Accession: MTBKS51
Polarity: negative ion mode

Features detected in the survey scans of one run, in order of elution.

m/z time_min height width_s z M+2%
122.895 8.74 8.0e0 5 - -
137.009 8.75 3.9e1 42 - -
160.842 8.76 4.2e1 23 - -
173.866 8.77 1.2e1 4 - -
183.016 8.78 1.4e1 10 - -
172.832 8.82 4.2e1 14 - -
199.803 8.82 2.2e1 5 - -
127.873 8.84 2.5e1 7 - -
151.884 8.85 7.1e0 4 - -
197.809 8.85 4.5e1 13 - -
195.814 8.85 3.3e1 5 - -
117.928 8.85 2.5e1 25 - -
173.874 8.85 1.1e1 4 - -
115.917 8.86 2.7e1 4 - -
141.868 8.86 1.4e1 7 - -
195.810 8.89 3.5e1 27 - -
134.899 8.90 1.3e1 6 - -
100.928 8.90 1.1e1 3 - -
178.864 8.90 8.1e0 4 - -
174.829 8.92 1.8e1 3 - -
501.135 8.92 1.4e1 3 - -
206.972 8.93 1.1e1 7 - -
182.856 8.93 9.5e0 5 - -
520.056 8.94 4.6e1 7 - -
512.021 8.94 3.1e1 4 - -
647.022 8.94 2.1e1 6 - -
647.329 8.94 2.0e1 9 - -
103.921 8.94 1.2e1 5 - -
134.868 8.95 1.3e1 8 - -
183.012 8.95 1.0e1 5 - -
638.987 8.96 1.0e1 6 - -
138.869 8.96 8.1e0 5 - -
170.833 8.96 5.7e1 32 - -
100.933 8.96 1.6e1 5 - -
522.060 8.97 1.7e1 5 - -
824.244 8.97 1.1e1 5 - -
123.903 8.97 1.0e1 4 - -
162.837 8.99 2.3e1 8 - -
135.903 9.00 8.1e0 2 - -
174.827 9.01 2.6e1 9 - -
